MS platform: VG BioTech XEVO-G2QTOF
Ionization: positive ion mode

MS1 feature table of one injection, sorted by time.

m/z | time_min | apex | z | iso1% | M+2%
107.086 | 6.68 | 7.8e2 | - | - | -
469.248 | 6.68 | 7.6e2 | - | - | -
627.232 | 6.68 | 7.5e2 | - | - | -
267.178 | 6.68 | 6.6e2 | - | - | -
235.207 | 6.69 | 2.3e3 | - | - | -
593.301 | 6.69 | 7.5e2 | - | - | -
121.102 | 6.69 | 1.1e3 | - | - | -
627.242 | 6.69 | 7.4e2 | - | - | -
616.370 | 6.69 | 9.8e2 | 1 | 35 | -
133.102 | 6.69 | 7.5e2 | - | - | -
175.149 | 6.69 | 1.0e3 | - | - | -
788.331 | 6.69 | 7.8e2 | - | - | -
469.267 | 6.69 | 7.9e2 | - | - | -
532.326 | 6.69 | 1.1e3 | - | - | -
288.244 | 6.69 | 7.0e2 | - | - | -
267.174 | 6.70 | 6.6e2 | - | - | -
488.279 | 6.70 | 6.2e2 | - | - | -
752.391 | 6.70 | 6.4e2 | - | - | -
273.223 | 6.71 | 1.6e3 | - | - | -
265.158 | 6.71 | 1.3e3 | - | - | -
671.345 | 6.71 | 1.2e3 | - | - | -
231.055 | 6.71 | 6.5e2 | - | - | -
609.266 | 6.71 | 1.7e3 | 1 | 42 | 20
778.332 | 6.71 | 6.7e2 | - | - | -
1499.782 | 6.71 | 1.1e3 | - | - | -
488.272 | 6.72 | 1.2e3 | 1 | 18 | -
406.284 | 6.72 | 1.9e3 | 1 | 15 | -
265.161 | 6.72 | 1.3e3 | - | - | -
794.424 | 6.72 | 1.0e3 | - | - | -
483.312 | 6.72 | 8.8e2 | - | - | -
777.835 | 6.72 | 7.8e2 | 2 | 83 | -
387.270 | 6.72 | 7.5e2 | - | - | -
794.439 | 6.72 | 1.1e3 | - | - | -
504.297 | 6.72 | 2.0e3 | - | - | -
442.303 | 6.73 | 8.3e2 | - | - | -
777.338 | 6.73 | 7.9e2 | 2 | 82 | -
265.156 | 6.73 | 9.1e2 | 1 | 30 | -
504.304 | 6.75 | 6.3e2 | - | - | -
469.249 | 6.75 | 8.7e2 | - | - | -
767.422 | 6.75 | 1.2e3 | 1 | 26 | -
